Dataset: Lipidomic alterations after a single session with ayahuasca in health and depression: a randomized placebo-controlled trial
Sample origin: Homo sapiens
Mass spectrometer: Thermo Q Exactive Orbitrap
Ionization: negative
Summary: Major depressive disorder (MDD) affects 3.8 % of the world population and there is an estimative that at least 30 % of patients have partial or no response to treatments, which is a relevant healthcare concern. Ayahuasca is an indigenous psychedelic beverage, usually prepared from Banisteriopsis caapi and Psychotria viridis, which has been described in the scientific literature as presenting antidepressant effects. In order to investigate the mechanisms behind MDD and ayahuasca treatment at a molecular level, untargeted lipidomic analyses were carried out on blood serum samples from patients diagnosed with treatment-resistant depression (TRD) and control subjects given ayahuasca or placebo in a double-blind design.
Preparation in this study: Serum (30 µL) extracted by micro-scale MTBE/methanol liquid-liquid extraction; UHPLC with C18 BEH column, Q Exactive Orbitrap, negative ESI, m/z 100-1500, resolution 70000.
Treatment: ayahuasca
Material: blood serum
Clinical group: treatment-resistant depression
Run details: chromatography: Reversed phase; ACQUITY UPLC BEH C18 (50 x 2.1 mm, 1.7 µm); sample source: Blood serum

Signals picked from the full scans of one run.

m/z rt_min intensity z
174.002 1.01 9.5e4 -
345.155 1.01 9.1e4 -
262.070 1.03 3.7e5 -
517.205 1.03 2.2e5 -
275.026 1.03 2.0e5 -
478.934 1.03 1.8e5 -
474.908 1.03 1.2e5 -
534.820 1.03 9.8e4 -
136.017 1.04 3.0e5 -
309.174 1.04 2.2e5 -
376.891 1.04 1.2e5 -
343.140 1.04 1.2e5 -
396.876 1.04 1.2e5 -
654.808 1.04 9.8e4 -
313.129 1.04 9.1e4 -
277.108 1.05 4.1e5 -
228.045 1.05 2.5e5 -
141.063 1.05 2.3e5 -
300.081 1.05 1.7e5 -
163.040 1.05 1.3e5 -
360.130 1.05 1.2e5 -
500.916 1.05 1.2e5 -
173.045 1.05 9.1e4 -
380.033 1.06 3.3e5 1
514.325 1.06 3.0e5 -
487.306 1.06 2.0e5 -
375.166 1.06 1.2e5 -
440.949 1.06 1.1e5 -
263.013 1.06 9.0e4 -
453.169 1.08 4.2e5 -
817.580 1.08 2.8e5 1
480.187 1.08 2.5e5 1
183.139 1.08 2.3e5 -
301.145 1.08 2.0e5 -
196.994 1.08 1.8e5 -
241.181 1.08 1.6e5 -
455.166 1.08 1.5e5 -
443.260 1.08 1.4e5 -
407.145 1.08 1.2e5 -
511.350 1.08 1.2e5 -
470.279 1.08 1.1e5 -
334.993 1.08 1.1e5 -
463.198 1.08 1.0e5 -
283.029 1.08 9.4e4 -
442.266 1.08 9.3e4 -
452.072 1.08 9.1e4 -
285.086 1.09 4.4e5 -
146.025 1.09 3.3e5 -
144.045 1.09 2.8e5 -
421.223 1.09 2.4e5 -
424.198 1.09 1.9e5 -
393.171 1.09 1.8e5 -
352.949 1.09 1.3e5 -
353.200 1.09 1.3e5 -
186.114 1.09 1.1e5 -
218.963 1.09 1.1e5 -
141.026 1.09 1.0e5 -
165.041 1.10 2.2e5 -
158.061 1.10 2.1e5 -
388.270 1.10 2.0e5 -
234.976 1.10 1.3e5 -
396.146 1.10 1.3e5 -
397.931 1.10 1.1e5 -
146.972 1.10 1.1e5 -
346.210 1.11 3.7e5 -
319.191 1.11 2.8e5 -
343.235 1.11 1.7e5 -
459.283 1.11 1.6e5 -
454.172 1.11 1.3e5 -
149.009 1.11 1.1e5 -
331.176 1.11 9.1e4 -
391.245 1.11 9.1e4 -
294.094 1.12 1.9e5 -
188.046 1.12 1.6e5 -
226.075 1.12 1.2e5 -
237.950 1.12 1.1e5 -
321.187 1.12 1.0e5 -
875.383 1.12 9.3e4 -
147.045 1.12 9.0e4 -
246.075 1.14 4.5e5 -
769.336 1.14 4.5e5 1
313.120 1.14 2.0e5 -
216.004 1.14 1.9e5 -
215.065 1.14 1.4e5 -
128.072 1.14 1.3e5 -
462.257 1.14 1.3e5 -
405.249 1.14 1.2e5 -
304.053 1.14 1.1e5 -
467.313 1.14 1.1e5 -
184.059 1.14 9.1e4 -
170.043 1.15 2.9e5 -
491.229 1.15 1.3e5 -
249.049 1.15 1.2e5 -
376.115 1.15 8.9e4 -
150.002 1.16 4.9e5 -
441.263 1.16 4.0e5 -
519.223 1.16 3.4e5 1
269.212 1.16 2.6e5 -
141.062 1.16 2.1e5 -
540.321 1.16 1.0e5 -
537.346 1.16 9.8e4 -
449.097 1.16 9.2e4 -
355.122 1.16 9.0e4 -
293.180 1.17 5.6e5 1
141.012 1.17 3.5e5 -
293.212 1.17 2.5e5 -
271.228 1.17 1.9e5 -
321.220 1.17 1.8e5 -
456.144 1.17 1.1e5 -
196.059 1.19 4.8e5 -
487.314 1.19 4.2e5 1
490.288 1.19 2.6e5 -
127.051 1.19 2.5e5 -
307.993 1.19 2.3e5 -
463.269 1.19 1.4e5 -
104.035 1.19 1.2e5 -
314.873 1.19 1.1e5 -
203.020 1.20 3.0e5 -
295.228 1.20 2.7e5 -
197.155 1.20 2.3e5 -
304.964 1.20 1.5e5 -
125.900 1.20 1.4e5 -
311.223 1.20 1.3e5 -
174.088 1.20 1.0e5 -
217.039 1.20 9.8e4 -
183.033 1.20 9.6e4 -
270.899 1.20 9.1e4 -
407.187 1.21 2.0e5 -
319.228 1.21 1.8e5 -
141.063 1.21 1.4e5 -
619.289 1.21 1.3e5 -
309.068 1.21 1.3e5 -
278.001 1.22 3.1e5 -
835.393 1.22 1.2e5 -
356.976 1.22 1.2e5 -
287.045 1.22 9.9e4 -
189.013 1.24 2.0e5 -
691.439 1.24 1.5e5 -
186.038 1.24 1.2e5 -
156.028 1.24 1.0e5 -
205.017 1.24 9.5e4 -
140.972 1.25 1.9e5 -
410.162 1.25 1.6e5 -
233.978 1.25 1.4e5 -
421.142 1.25 1.4e5 -
1151.558 1.25 9.6e4 -
274.972 1.26 4.0e5 -
128.035 1.26 1.3e5 -
719.344 1.27 5.7e5 1
722.319 1.27 4.7e5 1
297.243 1.27 4.6e5 1
148.970 1.27 2.4e5 -
695.299 1.27 2.1e5 1
477.249 1.27 1.9e5 -
144.028 1.27 1.5e5 -
200.054 1.28 1.1e5 -
118.051 1.30 1.8e5 -
131.046 1.31 1.1e5 -
223.170 1.32 2.4e5 -
141.012 1.33 3.8e5 -
736.138 1.33 3.0e5 1
203.028 1.33 1.5e5 -
337.205 1.33 1.2e5 -
125.900 1.33 1.0e5 -
372.275 1.33 9.1e4 -
631.392 1.35 2.6e5 1
144.028 1.35 1.8e5 -
653.300 1.35 9.5e4 -
412.905 1.36 1.7e5 -
403.000 1.36 1.5e5 -
146.972 1.36 1.1e5 -
223.028 1.37 1.2e5 -
162.940 1.37 1.1e5 -
434.886 1.37 9.1e4 -
238.994 1.38 2.0e5 -
270.935 1.38 1.7e5 -
561.151 1.38 1.3e5 -
424.178 1.38 1.1e5 -
352.938 1.40 1.5e5 -
761.354 1.40 1.2e5 -
357.192 1.40 9.2e4 -
330.902 1.41 2.1e5 -
459.203 1.41 1.2e5 -
430.861 1.41 1.0e5 -
625.164 1.42 2.8e5 1
141.062 1.42 1.6e5 -
147.963 1.42 1.3e5 -
146.960 1.43 1.3e5 -
451.170 1.43 1.3e5 -
476.192 1.43 1.1e5 -
533.276 1.45 3.5e5 1
281.174 1.45 1.7e5 -
142.975 1.45 1.3e5 -
689.177 1.46 2.8e5 -
249.186 1.46 1.5e5 -
125.900 1.46 1.3e5 -
692.151 1.46 1.0e5 -
397.205 1.48 5.2e5 1
299.259 1.48 3.6e5 1
753.188 1.48 1.9e5 1
